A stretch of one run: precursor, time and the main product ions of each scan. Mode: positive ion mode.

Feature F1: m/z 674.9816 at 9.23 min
Vs 50-100% at m/z 674.977.
M 5-20% at m/z 117.091 / 173.150 / 231.199 / 283.266 / 365.138 / 590.496 / 666.454 / 666.963 / 670.006 / 670.518 / 670.970 / 671.471 / 671.977 / 672.016 / 672.501 / 673.420 / 673.478.

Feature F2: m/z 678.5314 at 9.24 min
Vs 50-100% at m/z 675.477 / 678.525.
S 20-50% at m/z 674.972 / 676.469.
M 5-20% at m/z 115.112 / 117.094 / 173.152 / 175.134 / 255.230 / 284.271 / 365.137 / 495.246 / 666.964 / 669.999 / 670.519 / 675.978 / 676.208 / 676.951.

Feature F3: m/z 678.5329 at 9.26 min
Vs 50-100% at m/z 678.525.
S 20-50% at m/z 255.231 / 674.974 / 675.475 / 675.975 / 676.477.
M 5-20% at m/z 115.073 / 115.113 / 173.155 / 177.111 / 227.197 / 231.199 / 283.166 / 283.262 / 667.474 / 670.014 / 675.396 / 676.973.

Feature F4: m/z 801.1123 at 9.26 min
Vs 50-100% at m/z 173.155 / 231.195 / 801.106.
S 20-50% at m/z 117.090 / 174.160 / 175.136 / 289.236 / 309.222 / 327.752 / 349.260 / 359.255 / 418.781 / 669.459 / 669.968 / 797.569 / 798.607 / 799.527 / 799.580.

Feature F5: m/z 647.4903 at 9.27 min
Vs 50-100% at m/z 173.154.
S 20-50% at m/z 115.111 / 117.091 / 175.133 / 231.195 / 233.173 / 291.216.
M 5-20% at m/z 115.073 / 174.156 / 203.163 / 232.186 / 290.229 / 349.258 / 465.342 / 644.963 / 645.456 / 645.966 / 647.482.

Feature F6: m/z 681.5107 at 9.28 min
Vs 50-100% at m/z 678.528 / 679.027.
S 20-50% at m/z 677.950 / 679.532 / 681.505.
M 5-20% at m/z 117.090 / 173.153 / 174.161 / 255.231 / 365.137 / 551.329 / 607.393 / 655.996 / 656.501 / 677.368 / 677.440 / 678.462 / 678.949.

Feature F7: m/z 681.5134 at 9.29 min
Vs 50-100% at m/z 678.525 / 679.026.
S 20-50% at m/z 679.528.
M 5-20% at m/z 115.107 / 117.091 / 173.154 / 255.230 / 283.269 / 297.281 / 365.128 / 656.504 / 670.012 / 677.455 / 677.951 / 678.451 / 678.630 / 678.965 / 679.460.

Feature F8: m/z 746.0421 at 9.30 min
Vs 50-100% at m/z 743.557 / 744.061 / 746.041.
M 5-20% at m/z 115.073 / 157.124 / 283.267 / 309.283 / 357.777 / 429.280 / 587.541 / 604.402 / 664.518 / 666.988 / 667.493 / 669.964 / 742.449 / 742.528 / 743.856.

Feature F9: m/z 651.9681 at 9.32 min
Vs 50-100% at m/z 173.154 / 269.721 / 649.488 / 649.991.
S 20-50% at m/z 115.111 / 231.195 / 233.178 / 298.739 / 327.759 / 651.967.
M 5-20% at m/z 115.075 / 117.091 / 270.216 / 289.237 / 299.242 / 328.264 / 337.110 / 356.782.

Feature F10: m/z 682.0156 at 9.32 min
Vs 50-100% at m/z 678.523 / 679.024 / 679.530.
S 20-50% at m/z 680.028.
M 5-20% at m/z 115.109 / 117.091 / 141.109 / 173.153 / 175.131 / 297.277 / 365.124 / 607.389 / 655.990 / 656.500 / 678.449 / 678.945 / 679.459 / 679.802.

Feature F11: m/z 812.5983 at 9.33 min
Vs 50-100% at m/z 809.613 / 810.117 / 810.617 / 812.594.
S 20-50% at m/z 173.153.
M 5-20% at m/z 115.110 / 117.090 / 175.129 / 231.196 / 233.176 / 291.214 / 801.090.
W 0-5% at m/z 387.271 / 802.118.

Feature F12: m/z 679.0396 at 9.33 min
Vs 50-100% at m/z 677.452.
S 20-50% at m/z 675.475 / 675.976 / 676.483.
M 5-20% at m/z 115.111 / 117.092 / 173.155 / 255.232 / 262.257 / 297.282 / 309.229 / 365.138 / 655.991 / 667.464 / 670.505 / 674.972 / 676.588 / 677.537.

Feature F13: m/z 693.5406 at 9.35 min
Vs 50-100% at m/z 117.094 / 173.150 / 194.123 / 255.233 / 576.371 / 685.006 / 685.526 / 690.497 / 691.501 / 692.033.
S 20-50% at m/z 145.119 / 330.240 / 356.785 / 429.296 / 440.397 / 658.470 / 690.977 / 691.986.

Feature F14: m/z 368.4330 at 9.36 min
Vs 50-100% at m/z 366.137.
S 20-50% at m/z 106.072 / 244.968.
M 5-20% at m/z 125.097 / 153.019 / 173.015 / 184.898 / 291.147 / 324.318 / 333.297 / 348.014 / 365.144.

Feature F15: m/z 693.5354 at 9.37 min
Vs 50-100% at m/z 693.529.
M 5-20% at m/z 115.110 / 117.091 / 173.151 / 233.172 / 269.244 / 685.023 / 685.517 / 690.493 / 690.542 / 692.026.
W 0-5% at m/z 169.089 / 174.158 / 227.207 / 280.260 / 398.988 / 690.629 / 691.517.

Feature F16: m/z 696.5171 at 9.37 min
Vs 50-100% at m/z 693.532 / 694.033.
S 20-50% at m/z 694.534 / 696.510.
M 5-20% at m/z 115.111 / 117.090 / 173.152 / 174.157 / 175.129 / 231.197 / 233.179 / 685.019 / 686.023 / 692.630.
W 0-5% at m/z 214.156 / 685.525 / 686.530 / 687.520.

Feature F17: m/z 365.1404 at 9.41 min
Vs 50-100% at m/z 365.136.
W 0-5% at m/z 151.095 / 175.148 / 233.088 / 299.187 / 348.240 / 363.261.

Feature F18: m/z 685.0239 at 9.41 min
Vs 50-100% at m/z 173.155 / 685.014.
S 20-50% at m/z 115.112 / 231.193 / 269.720 / 298.742 / 682.468.
M 5-20% at m/z 115.075 / 174.155 / 233.172 / 255.156 / 299.255 / 327.758 / 349.257 / 443.846 / 681.504 / 682.179 / 683.424.

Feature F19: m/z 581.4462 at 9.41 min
Vs 50-100% at m/z 135.045 / 179.064 / 227.204 / 313.277 / 579.501.
S 20-50% at m/z 95.053 / 95.084 / 131.088 / 173.154 / 186.118 / 214.154 / 228.200 / 233.203 / 271.869 / 293.223 / 297.283 / 549.451 / 549.509.

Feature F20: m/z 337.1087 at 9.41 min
Vs 50-100% at m/z 337.104.
M 5-20% at m/z 111.120 / 151.139 / 177.129 / 288.902 / 335.126 / 335.181.

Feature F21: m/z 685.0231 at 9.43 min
Vs 50-100% at m/z 685.019.
S 20-50% at m/z 117.090 / 173.155 / 175.135 / 231.194.
M 5-20% at m/z 115.112 / 233.176 / 241.200 / 269.719 / 272.193 / 298.740 / 327.762 / 328.264 / 359.266 / 405.319 / 443.855 / 681.548 / 682.852.

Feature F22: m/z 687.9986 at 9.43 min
Vs 50-100% at m/z 173.152 / 685.016 / 685.518.
S 20-50% at m/z 115.112 / 175.131 / 231.196 / 289.236 / 298.738 / 686.017.
M 5-20% at m/z 117.092 / 233.175 / 269.719 / 270.219 / 272.196 / 299.240 / 327.763 / 685.145 / 687.994.

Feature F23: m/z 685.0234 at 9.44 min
Vs 50-100% at m/z 685.018.
S 20-50% at m/z 173.153 / 175.133 / 231.196 / 269.718.
M 5-20% at m/z 115.111 / 117.092 / 233.172 / 272.197 / 289.237 / 298.739 / 299.243 / 301.217 / 327.759 / 328.265 / 347.280 / 357.286 / 683.506.

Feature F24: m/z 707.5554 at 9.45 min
Vs 50-100% at m/z 703.997 / 704.494 / 704.997.
S 20-50% at m/z 115.111 / 173.153 / 365.132 / 696.479 / 705.160 / 705.491.
M 5-20% at m/z 215.133 / 251.130 / 283.267 / 308.268 / 347.269 / 607.379 / 667.428 / 705.628 / 705.988.

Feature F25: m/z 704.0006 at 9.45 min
Vs 50-100% at m/z 703.998.
S 20-50% at m/z 699.988 / 700.502 / 700.992 / 701.559.
M 5-20% at m/z 115.113 / 173.152 / 269.250 / 309.277 / 310.280 / 365.135 / 535.396 / 695.474 / 696.501 / 699.494 / 701.428 / 701.492 / 701.611.

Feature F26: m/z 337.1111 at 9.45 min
Vs 50-100% at m/z 125.099 / 247.097 / 275.276 / 335.197.

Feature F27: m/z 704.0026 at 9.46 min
Vs 50-100% at m/z 703.997.
S 20-50% at m/z 173.153 / 309.276 / 699.996 / 700.494.
M 5-20% at m/z 115.116 / 133.086 / 233.178 / 251.164 / 365.131 / 695.474 / 696.006 / 696.468 / 699.485 / 699.527 / 700.996 / 701.055 / 701.509.

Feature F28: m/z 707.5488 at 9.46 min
Vs 50-100% at m/z 707.547.
S 20-50% at m/z 703.993 / 704.499 / 704.994.
M 5-20% at m/z 115.110 / 117.090 / 173.154 / 233.173 / 269.247 / 282.255 / 283.258 / 365.140 / 695.483 / 695.982 / 704.602 / 705.503 / 705.991.
W 0-5% at m/z 551.315.

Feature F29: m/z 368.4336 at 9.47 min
Vs 50-100% at m/z 366.144.
M 5-20% at m/z 125.128 / 131.868 / 159.004 / 198.219 / 260.090 / 301.192 / 315.237 / 353.207 / 366.410.

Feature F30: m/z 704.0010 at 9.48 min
Vs 50-100% at m/z 703.998.
S 20-50% at m/z 699.993.
M 5-20% at m/z 115.110 / 173.155 / 309.281 / 695.478 / 699.489 / 700.493 / 701.002 / 701.530.
W 0-5% at m/z 101.058 / 237.221 / 310.286 / 365.138 / 695.984 / 696.542 / 702.019 / 702.495.

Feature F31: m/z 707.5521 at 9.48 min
Vs 50-100% at m/z 703.999 / 704.496 / 704.995 / 707.545.
S 20-50% at m/z 705.504.
M 5-20% at m/z 115.113 / 173.153 / 283.254 / 311.236 / 365.136 / 551.337 / 552.328 / 695.458 / 695.990 / 700.537 / 705.913 / 705.987.
W 0-5% at m/z 231.195.

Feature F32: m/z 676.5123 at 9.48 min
Vs 50-100% at m/z 173.154.
S 20-50% at m/z 115.111 / 117.093 / 231.195 / 233.183 / 347.282 / 349.252 / 674.476 / 674.981 / 676.506.
M 5-20% at m/z 174.158 / 175.134 / 255.226 / 289.237 / 291.220 / 327.759 / 350.262 / 673.479.

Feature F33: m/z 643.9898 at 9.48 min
Vs 50-100% at m/z 643.995.
S 20-50% at m/z 173.153 / 255.232 / 298.737 / 636.821 / 642.479.
M 5-20% at m/z 116.116 / 118.104 / 159.136 / 175.143 / 199.173 / 249.208 / 327.759 / 356.788 / 401.346 / 601.441 / 640.458 / 641.474.

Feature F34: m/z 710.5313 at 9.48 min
Vs 50-100% at m/z 707.544 / 708.051 / 710.529.
S 20-50% at m/z 706.476 / 706.972 / 707.477 / 708.548.
M 5-20% at m/z 117.091 / 173.156 / 231.193 / 255.234 / 295.269 / 495.264 / 496.284 / 663.463 / 685.013 / 699.531 / 708.479.

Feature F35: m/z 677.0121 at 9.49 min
Vs 50-100% at m/z 173.154.
S 20-50% at m/z 115.112 / 117.091 / 231.193 / 232.191 / 289.237 / 663.453.
M 5-20% at m/z 118.093 / 175.134 / 233.176 / 283.265 / 291.220 / 349.258 / 523.386 / 607.383 / 673.978 / 674.480 / 675.460.

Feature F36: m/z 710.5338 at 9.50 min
Vs 50-100% at m/z 707.545 / 708.048.
S 20-50% at m/z 706.973 / 707.481 / 708.548 / 710.526.
M 5-20% at m/z 115.112 / 289.226 / 365.123 / 495.259 / 551.325 / 552.333 / 608.393 / 685.511 / 699.032 / 699.538 / 706.472 / 708.150.

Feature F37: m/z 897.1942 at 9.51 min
Vs 50-100% at m/z 117.091 / 173.154 / 698.984.
S 20-50% at m/z 115.111 / 118.104 / 145.119 / 173.117 / 174.157 / 175.133 / 231.197 / 233.176 / 269.719 / 289.236 / 579.405 / 698.487 / 698.917 / 894.574 / 894.647.

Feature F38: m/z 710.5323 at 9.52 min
Vs 50-100% at m/z 707.547 / 708.046 / 708.548.
S 20-50% at m/z 706.975 / 707.477 / 710.529.
M 5-20% at m/z 115.112 / 117.090 / 217.173 / 289.228 / 366.140 / 551.337 / 607.394 / 703.062 / 704.565 / 706.474 / 707.354 / 707.980.

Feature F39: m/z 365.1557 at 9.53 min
Vs 50-100% at m/z 159.965 / 243.099 / 245.036 / 283.119 / 363.276.
S 20-50% at m/z 151.097.

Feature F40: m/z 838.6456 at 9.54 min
Vs 50-100% at m/z 117.091 / 173.156 / 175.131 / 231.195 / 835.578.
S 20-50% at m/z 116.116 / 175.161 / 185.129 / 186.121 / 233.170 / 243.942 / 329.236 / 386.302 / 672.453 / 698.463 / 776.919 / 825.382 / 836.581.

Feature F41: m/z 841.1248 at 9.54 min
Vs 50-100% at m/z 838.634 / 839.133.
S 20-50% at m/z 841.113.
M 5-20% at m/z 115.112 / 117.094 / 173.152 / 175.131 / 231.192 / 233.177 / 234.179 / 255.234 / 283.262 / 435.383 / 699.000 / 838.748 / 838.958 / 839.339 / 839.542.

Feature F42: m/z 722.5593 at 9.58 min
Vs 50-100% at m/z 722.551.
M 5-20% at m/z 115.112 / 117.089 / 173.152 / 231.190 / 269.720 / 283.262 / 284.264 / 479.000 / 481.000 / 629.976 / 714.039 / 714.530 / 715.043 / 717.174 / 719.497 / 720.007 / 720.526.

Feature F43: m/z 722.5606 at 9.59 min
Vs 50-100% at m/z 115.111 / 117.093 / 173.151 / 714.042 / 714.543.
S 20-50% at m/z 175.133 / 254.211 / 264.718 / 275.097 / 369.155 / 405.322 / 495.394 / 587.471 / 641.842 / 690.961 / 706.528 / 715.058 / 720.548.

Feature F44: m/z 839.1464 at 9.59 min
Vs 50-100% at m/z 839.138.
S 20-50% at m/z 173.153.
M 5-20% at m/z 115.114 / 117.091 / 233.175 / 365.132 / 837.626.
W 0-5% at m/z 175.079 / 175.134 / 231.192 / 261.210 / 289.228 / 313.201 / 830.166 / 830.617 / 836.594 / 836.857 / 837.102.

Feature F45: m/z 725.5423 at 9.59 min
Vs 50-100% at m/z 722.553 / 723.054 / 723.554.
S 20-50% at m/z 725.532.
M 5-20% at m/z 115.110 / 173.152 / 174.153 / 175.130 / 231.196 / 233.187 / 269.713 / 295.259 / 686.437 / 714.033 / 714.541 / 716.497 / 722.057 / 723.658.

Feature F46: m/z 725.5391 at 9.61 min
Vs 50-100% at m/z 722.554 / 723.054 / 723.555.
S 20-50% at m/z 725.536.
M 5-20% at m/z 115.112 / 117.090 / 173.152 / 175.133 / 231.194 / 714.034 / 714.545 / 722.317.
W 0-5% at m/z 269.719 / 561.393 / 715.057 / 721.522 / 722.483 / 722.660.

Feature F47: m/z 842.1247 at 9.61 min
Vs 50-100% at m/z 838.638 / 839.137 / 839.638 / 840.140.
S 20-50% at m/z 231.196 / 842.124.
M 5-20% at m/z 115.113 / 116.115 / 117.093 / 173.154 / 174.156 / 175.131 / 269.716 / 289.235 / 830.587 / 838.279 / 839.870 / 840.564.

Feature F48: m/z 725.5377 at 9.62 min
Vs 50-100% at m/z 722.553 / 723.055 / 725.532.
S 20-50% at m/z 723.555.
M 5-20% at m/z 115.112 / 173.153 / 714.041.
W 0-5% at m/z 117.091 / 715.051.

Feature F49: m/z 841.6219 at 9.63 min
Vs 50-100% at m/z 838.638 / 839.137 / 839.636 / 841.618.
M 5-20% at m/z 115.111 / 117.092 / 118.094 / 173.153 / 175.132 / 231.196 / 233.172 / 327.766 / 369.262 / 830.128 / 830.612.
W 0-5% at m/z 174.152 / 307.266 / 831.109.

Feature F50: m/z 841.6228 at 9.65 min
Vs 50-100% at m/z 838.635 / 839.135 / 839.639 / 841.615.
M 5-20% at m/z 115.113 / 117.091 / 173.152 / 231.194 / 233.175.

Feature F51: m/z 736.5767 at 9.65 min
Vs 50-100% at m/z 736.566.
S 20-50% at m/z 173.150 / 733.008 / 733.521 / 734.023 / 734.519.
M 5-20% at m/z 99.078 / 115.115 / 255.222 / 269.248 / 283.261 / 431.364 / 648.371 / 719.503 / 729.175 / 732.760 / 733.632 / 734.540.

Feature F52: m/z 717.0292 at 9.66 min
Vs 50-100% at m/z 173.153 / 231.195 / 714.037 / 714.540.
S 20-50% at m/z 115.111 / 117.090 / 233.175 / 269.718 / 272.194 / 298.740 / 715.039.
M 5-20% at m/z 174.156 / 283.263 / 289.237 / 327.763 / 359.255 / 385.803 / 472.849.

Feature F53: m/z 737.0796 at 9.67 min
Vs 50-100% at m/z 735.495 / 737.070.
S 20-50% at m/z 115.112 / 733.521 / 734.018.
M 5-20% at m/z 117.089 / 124.080 / 173.120 / 255.231 / 327.187 / 457.341 / 538.892 / 733.014 / 733.614 / 734.507 / 734.570 / 734.985 / 735.033.

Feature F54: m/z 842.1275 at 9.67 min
Vs 50-100% at m/z 838.632 / 839.135 / 839.630.
S 20-50% at m/z 173.153 / 840.149.
M 5-20% at m/z 115.111 / 117.092 / 174.157 / 175.130 / 231.196 / 233.176 / 369.257.
W 0-5% at m/z 159.129 / 269.248 / 727.506.

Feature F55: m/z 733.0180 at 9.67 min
Vs 50-100% at m/z 729.518 / 733.018.
S 20-50% at m/z 173.152 / 211.098 / 255.224 / 269.254 / 309.280 / 729.024 / 730.042 / 731.033 / 731.514.
M 5-20% at m/z 108.084 / 257.078 / 283.264 / 364.251 / 511.331 / 728.546 / 730.529.

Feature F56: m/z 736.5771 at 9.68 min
Vs 50-100% at m/z 733.520 / 734.017 / 736.570.
S 20-50% at m/z 115.110 / 173.152 / 233.172 / 733.021 / 734.517.
M 5-20% at m/z 117.094 / 125.132 / 175.131 / 269.249 / 280.181 / 714.034 / 732.196 / 732.627 / 733.616 / 734.352.

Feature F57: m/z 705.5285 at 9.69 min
Vs 50-100% at m/z 117.091 / 173.152 / 231.194 / 291.221 / 309.279 / 702.527 / 703.505.
S 20-50% at m/z 115.114 / 227.198 / 255.230 / 269.243 / 283.269 / 290.244 / 328.256 / 365.144 / 702.627 / 702.997 / 704.009.

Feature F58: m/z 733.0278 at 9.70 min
Vs 50-100% at m/z 733.019.
S 20-50% at m/z 728.489 / 729.022 / 729.509.
M 5-20% at m/z 115.113 / 117.092 / 118.095 / 173.156 / 269.252 / 281.250 / 443.286 / 695.442 / 728.510 / 728.519 / 730.022 / 730.043 / 730.531 / 730.619.

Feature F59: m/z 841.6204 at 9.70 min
Vs 50-100% at m/z 838.638 / 839.137 / 839.640 / 841.617.
S 20-50% at m/z 173.152.
M 5-20% at m/z 115.111 / 117.090 / 231.196 / 233.175.
W 0-5% at m/z 174.158 / 175.133 / 774.993.

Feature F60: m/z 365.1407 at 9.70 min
Vs 50-100% at m/z 365.137.
M 5-20% at m/z 243.098.
W 0-5% at m/z 106.038 / 133.086 / 141.116 / 363.171.

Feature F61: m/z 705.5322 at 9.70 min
Vs 50-100% at m/z 117.092 / 173.153 / 175.135 / 227.197 / 233.177 / 283.258 / 291.219 / 309.279.
S 20-50% at m/z 118.091 / 231.194 / 269.246 / 289.235 / 310.283 / 533.425 / 701.503 / 701.859 / 702.532 / 703.011.

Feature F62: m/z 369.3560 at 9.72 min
Vs 50-100% at m/z 369.353.
S 20-50% at m/z 101.061 / 105.072 / 147.120 / 161.135 / 215.976 / 233.221 / 245.232 / 247.243.
M 5-20% at m/z 109.102 / 117.067 / 145.106 / 160.033 / 170.190 / 199.045 / 207.211 / 215.177 / 257.235.

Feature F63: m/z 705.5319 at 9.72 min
Vs 50-100% at m/z 115.113 / 117.091 / 173.154 / 231.196 / 233.175 / 255.229 / 291.220 / 311.293.
S 20-50% at m/z 115.072 / 247.208 / 269.248 / 283.261 / 289.233 / 309.276 / 350.259 / 702.532 / 702.786 / 703.549.

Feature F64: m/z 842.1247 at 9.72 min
Vs 50-100% at m/z 838.635 / 839.138 / 839.639 / 842.115.
S 20-50% at m/z 173.153 / 840.141.
M 5-20% at m/z 115.111 / 117.089 / 164.917 / 175.136 / 231.194 / 233.176 / 269.720 / 840.530.
W 0-5% at m/z 115.077 / 118.094 / 543.378 / 830.129.

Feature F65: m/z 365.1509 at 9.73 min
Vs 50-100% at m/z 197.226 / 202.994 / 220.213 / 347.317.

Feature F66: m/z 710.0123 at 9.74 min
Vs 50-100% at m/z 173.153 / 707.529 / 708.026.
S 20-50% at m/z 115.112 / 117.091 / 175.134 / 231.196 / 233.175 / 269.718 / 289.235 / 298.741 / 327.762 / 385.801 / 710.007.
M 5-20% at m/z 234.178 / 311.296 / 356.779 / 689.586.

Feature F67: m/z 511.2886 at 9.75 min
Vs 50-100% at m/z 142.937.
M 5-20% at m/z 120.093 / 121.102 / 197.123 / 215.182 / 257.148 / 299.204 / 313.319 / 493.396 / 495.470 / 509.427 / 509.578.
W 0-5% at m/z 133.083 / 147.118 / 293.278 / 314.291 / 466.374 / 508.591.

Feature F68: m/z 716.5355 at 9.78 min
Vs 50-100% at m/z 173.154 / 714.038 / 714.539.
S 20-50% at m/z 115.111 / 231.195 / 233.175.
M 5-20% at m/z 117.090 / 174.155 / 175.133 / 214.156 / 269.720 / 289.239 / 298.742 / 299.238 / 301.220 / 327.758 / 347.281 / 385.805.

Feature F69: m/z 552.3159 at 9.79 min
Vs 50-100% at m/z 142.939 / 511.280.
S 20-50% at m/z 512.283.
M 5-20% at m/z 144.936 / 153.165 / 199.127 / 225.219 / 233.174 / 251.204 / 255.235 / 283.263 / 365.330 / 369.335 / 371.116 / 513.277 / 519.444 / 529.297 / 550.627.

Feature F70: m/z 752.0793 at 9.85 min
Vs 50-100% at m/z 752.074.
S 20-50% at m/z 117.089 / 173.154.
M 5-20% at m/z 141.109 / 231.138 / 231.203 / 261.101 / 317.883 / 515.928 / 575.489 / 602.425 / 743.570 / 743.870 / 749.509 / 750.197 / 750.434 / 750.486 / 750.570.

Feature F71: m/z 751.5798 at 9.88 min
Vs 50-100% at m/z 751.571.
M 5-20% at m/z 173.152 / 743.063.
W 0-5% at m/z 175.130 / 231.201 / 233.169 / 261.258 / 267.884 / 270.216 / 272.193 / 284.262 / 333.826 / 465.331 / 743.560 / 745.550 / 745.599 / 749.203 / 749.616.

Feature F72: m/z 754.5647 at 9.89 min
Vs 50-100% at m/z 751.569 / 752.072 / 752.576.
M 5-20% at m/z 136.114 / 147.116 / 173.151 / 176.136 / 233.225 / 255.225 / 268.132 / 279.710 / 301.216 / 386.857 / 743.048 / 743.575 / 744.926 / 745.604 / 753.016.

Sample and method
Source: Homo sapiens
Acquired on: maXis
Material: skin swab
Study: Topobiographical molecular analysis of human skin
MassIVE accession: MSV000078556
